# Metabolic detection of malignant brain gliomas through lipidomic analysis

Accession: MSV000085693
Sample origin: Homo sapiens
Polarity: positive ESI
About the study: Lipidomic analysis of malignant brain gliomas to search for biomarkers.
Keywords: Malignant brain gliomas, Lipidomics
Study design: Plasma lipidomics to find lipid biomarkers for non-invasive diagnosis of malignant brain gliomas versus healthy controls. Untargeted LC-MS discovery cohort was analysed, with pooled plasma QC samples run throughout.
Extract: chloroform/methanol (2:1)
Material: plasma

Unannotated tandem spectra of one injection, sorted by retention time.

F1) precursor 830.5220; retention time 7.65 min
60.0816	3
86.0971	19
125.0001	11
184.0734	100
830.5197	10

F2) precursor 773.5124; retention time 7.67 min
60.0816	3
86.0971	18
125.0001	10
184.0735	100
185.0769	3
198.0893	6

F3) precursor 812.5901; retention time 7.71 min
60.0816	3
86.0971	17
125.0001	10
184.0734	100
185.0770	5
812.5956	10

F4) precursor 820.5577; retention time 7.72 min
59.0613	5
60.0816	3
86.0971	21
125.0001	10
184.0735	100
185.0767	5
784.5836	9
785.5928	4

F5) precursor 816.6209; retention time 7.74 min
60.0816	3
86.0970	17
125.0000	9
184.0733	100
185.0771	4
758.5689	14
759.5727	5

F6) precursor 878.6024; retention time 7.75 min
86.0970	21
125.0001	12
184.0734	100
185.0770	6
878.6028	8

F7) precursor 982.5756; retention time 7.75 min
86.0971	19
125.0001	11
184.0734	100
185.0770	5
923.5294	5
924.5238	23
925.5268	8

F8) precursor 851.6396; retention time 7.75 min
60.0816	3
86.0970	18
125.0000	10
184.0734	100
851.6420	3

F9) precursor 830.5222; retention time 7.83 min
60.0816	4
86.0971	21
125.0001	10
146.9818	4
184.0734	100
830.5286	13

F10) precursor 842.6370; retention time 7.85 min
60.0816	3
86.0971	15
125.0001	10
184.0735	100
784.5857	20
785.5876	6

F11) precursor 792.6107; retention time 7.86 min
60.0817	4
86.0971	16
125.0000	9
184.0734	100
522.3560	16
760.5870	3

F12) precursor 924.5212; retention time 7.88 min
86.0970	21
125.0001	11
184.0734	100
185.0768	6
924.5228	15

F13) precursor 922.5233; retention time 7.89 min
86.0970	18
125.0000	12
184.0734	100
185.0772	4
922.5247	16

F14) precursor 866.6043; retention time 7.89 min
86.0970	17
125.0001	9
184.0734	100
185.0774	4
808.5690	12
809.5730	3

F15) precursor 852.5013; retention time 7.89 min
60.0816	3
71.0737	4
81.0705	3
86.0970	32
95.0861	4
125.0001	10
146.9818	31
184.0734	100
185.0775	4
597.4849	12
598.4881	4
793.4340	7
852.4947	27

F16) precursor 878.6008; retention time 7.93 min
86.0970	19
125.0000	11
184.0734	100
185.0770	5
878.6057	5

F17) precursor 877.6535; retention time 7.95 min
86.0971	18
125.0001	10
184.0734	100
185.0770	3
877.6573	3

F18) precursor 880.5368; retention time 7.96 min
86.0971	18
125.0000	10
184.0734	100
185.0769	7

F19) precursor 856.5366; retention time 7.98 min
60.0816	3
86.0971	18
125.0001	11
146.9817	4
184.0735	100
185.0773	4
856.5324	7

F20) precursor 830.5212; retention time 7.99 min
60.0816	4
86.0970	16
125.0001	9
184.0734	100
185.0773	3
830.5230	11

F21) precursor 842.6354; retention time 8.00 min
59.0612	5
60.0817	3
86.0971	16
125.0001	9
184.0734	100
185.0771	4
544.3405	4
784.5864	11
785.5865	3

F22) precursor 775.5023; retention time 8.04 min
59.0612	4
60.0816	3
86.0970	16
116.1437	4
125.0000	8
184.0734	100
185.0770	12
186.0781	5
520.3405	9
521.3429	4
703.5485	16
704.5527	7
739.5239	8
775.4973	18

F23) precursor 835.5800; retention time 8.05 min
59.0612	4
60.0816	3
86.0971	17
125.0001	11
184.0734	100
185.0771	7
520.3412	3

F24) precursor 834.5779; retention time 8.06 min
59.0612	3
60.0816	4
86.0970	20
125.0001	10
184.0733	100
185.0773	5
520.3412	4
834.5882	4

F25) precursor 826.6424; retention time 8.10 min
86.0970	15
125.0000	8
184.0734	100
768.5894	14
769.5961	4

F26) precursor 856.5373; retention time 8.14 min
60.0815	4
86.0970	19
125.0000	12
184.0733	100
185.0770	4
856.5314	10

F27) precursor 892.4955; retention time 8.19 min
86.0970	17
125.0002	10
184.0735	100
185.0768	6
782.5605	3
892.4938	4

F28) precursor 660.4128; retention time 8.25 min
59.0612	100
118.0506	3
252.2325	5
512.4435	13
526.4384	21
527.4398	6
584.3967	6
588.4592	6
660.4142	73

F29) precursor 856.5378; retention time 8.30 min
60.0816	4
86.0971	23
125.0001	11
146.9817	5
184.0735	100
185.0771	6

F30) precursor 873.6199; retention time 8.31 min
71.0738	3
86.0971	47
95.0862	3
109.1017	3
146.9819	17
184.0733	63
185.0779	4
654.5800	100
655.5819	27
690.5529	11
814.5406	13
873.6237	56

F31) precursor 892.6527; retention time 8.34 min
86.0971	18
125.0000	9
184.0734	100
185.0769	3
834.6006	19
835.6043	6

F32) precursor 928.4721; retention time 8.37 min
86.0970	20
125.0000	12
184.0734	100
185.0770	6
928.4728	14

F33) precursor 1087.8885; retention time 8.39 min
81.0705	4
95.0859	5
184.0734	3
280.2628	4
316.2403	4
334.2505	54
335.2543	6
544.4492	100
545.4524	20

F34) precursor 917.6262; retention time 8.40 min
86.0970	18
125.0000	11
184.0734	100
185.0770	4
917.6301	5

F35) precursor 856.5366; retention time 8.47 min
60.0815	4
86.0970	18
125.0000	11
184.0733	100
185.0769	6

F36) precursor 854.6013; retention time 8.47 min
60.0816	3
86.0970	18
125.0000	11
184.0734	100
854.6041	15

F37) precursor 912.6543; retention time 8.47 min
86.0970	16
125.0000	8
184.0733	100
185.0768	3
854.6034	23
855.6068	8

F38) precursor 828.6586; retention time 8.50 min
86.0971	16
125.0000	8
184.0734	100
185.0769	3
770.6064	16
771.6071	5

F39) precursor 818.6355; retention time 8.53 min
60.0816	3
86.0970	16
125.0001	9
184.0734	100
185.0772	3
760.5852	17
761.5883	5

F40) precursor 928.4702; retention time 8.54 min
86.0971	20
124.9999	12
184.0734	100
185.0765	5
928.4705	13

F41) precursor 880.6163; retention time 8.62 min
86.0970	23
125.0001	11
146.9816	5
184.0734	100
185.0772	4
782.5681	3
880.6186	4

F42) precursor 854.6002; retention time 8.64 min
60.0816	3
86.0970	16
125.0001	9
184.0734	100
854.6039	16

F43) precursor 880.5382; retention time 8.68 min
86.0971	21
125.0001	12
146.9817	3
184.0734	100
185.0770	3
782.5701	3

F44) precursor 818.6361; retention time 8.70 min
86.0970	15
125.0001	8
184.0734	100
760.5848	17
761.5887	5

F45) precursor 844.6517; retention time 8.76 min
60.0816	3
86.0970	17
125.0000	9
184.0733	100
185.0769	4
786.6004	14
787.6028	5

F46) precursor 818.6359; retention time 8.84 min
60.0816	4
86.0970	17
125.0000	10
184.0733	100
760.5858	17
761.5919	5

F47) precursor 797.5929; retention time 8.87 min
60.0816	3
86.0970	17
125.0000	11
184.0733	100
185.0770	4
797.5989	4

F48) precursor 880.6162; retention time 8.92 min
86.0970	16
125.0002	11
184.0735	100
185.0770	4
880.6174	12

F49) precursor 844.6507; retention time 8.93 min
86.0971	17
125.0001	10
184.0734	100
185.0774	4
786.6002	19
787.6027	6

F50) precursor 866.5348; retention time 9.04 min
86.0970	21
125.0000	8
146.9821	13
184.0734	100
185.0769	7
625.5166	5
808.5783	7

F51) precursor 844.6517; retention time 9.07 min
86.0971	14
125.0001	8
184.0734	100
786.6008	16
787.6029	5

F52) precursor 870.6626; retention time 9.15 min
86.0971	22
125.0001	9
184.0734	100
185.0769	5
812.6152	14
813.6106	3

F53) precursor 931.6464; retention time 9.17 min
86.0971	18
104.1077	4
125.0000	11
184.0734	100
913.6248	5
931.6591	7

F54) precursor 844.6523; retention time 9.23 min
86.0970	14
125.0000	7
184.0733	100
786.6000	17
787.6028	6

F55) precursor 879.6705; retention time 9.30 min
86.0971	17
125.0001	10
184.0734	100
879.6713	6

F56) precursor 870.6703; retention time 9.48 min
86.0970	17
125.0001	9
184.0734	100
812.6158	19
813.6189	7

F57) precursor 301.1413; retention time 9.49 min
56.0378	2
69.0497	2
79.0847	2
93.0577	2
102.0916	9
106.0653	9
164.9203	3
301.1415	100

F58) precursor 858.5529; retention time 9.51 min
60.0816	4
86.0970	23
124.9999	11
184.0733	100
185.0774	3
858.5563	13

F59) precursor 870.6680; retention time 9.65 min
86.0970	17
125.0000	9
184.0734	100
185.0775	4
812.6154	18
813.6204	4

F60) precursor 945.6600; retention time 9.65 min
86.0970	19
125.0001	13
184.0734	100
185.0770	3
945.6555	8

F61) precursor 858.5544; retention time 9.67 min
60.0816	4
86.0970	20
125.0001	11
184.0733	100
185.0771	3
858.5521	13

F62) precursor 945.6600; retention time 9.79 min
81.0704	3
86.0970	16
125.0001	11
184.0734	100
945.6590	9

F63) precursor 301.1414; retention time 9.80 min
70.9080	1
91.9292	2
93.0575	2
102.0916	2
106.0652	12
146.0996	2
164.9201	4
167.0059	2
301.1418	100

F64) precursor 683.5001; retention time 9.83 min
59.0611	14
73.0475	14
91.0581	17
167.0558	8
225.0416	10
239.0953	7
285.0102	7
335.2546	9
355.0682	11
359.0275	19
429.0886	20
647.5217	100
648.5256	33
683.4981	94

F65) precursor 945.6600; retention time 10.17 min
86.0970	17
125.0000	11
184.0734	100
945.6588	9

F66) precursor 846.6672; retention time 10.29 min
60.0816	3
86.0970	18
125.0000	9
184.0733	100
788.6162	17
789.6171	5

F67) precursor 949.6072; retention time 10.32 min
86.0971	19
125.0000	12
184.0734	100
949.5936	6

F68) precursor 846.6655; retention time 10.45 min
86.0970	15
125.0000	8
184.0734	100
185.0771	4
788.6160	15
789.6193	4

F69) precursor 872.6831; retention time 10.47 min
86.0970	16
125.0000	9
184.0733	100
185.0769	3
814.6314	17
815.6335	6

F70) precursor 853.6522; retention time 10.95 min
60.0816	4
86.0970	18
125.0000	10
184.0734	100
185.0769	4

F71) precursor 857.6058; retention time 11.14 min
60.0816	3
86.0970	18
125.0000	11
184.0733	100
185.0771	4

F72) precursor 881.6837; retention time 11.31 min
86.0970	18
88.1127	4
125.0000	10
184.0733	100
185.0770	4
881.6935	4

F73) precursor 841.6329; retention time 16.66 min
59.0612	100
90.9771	16
158.9647	4
184.0742	5
216.9228	3
226.9516	12
536.2994	3
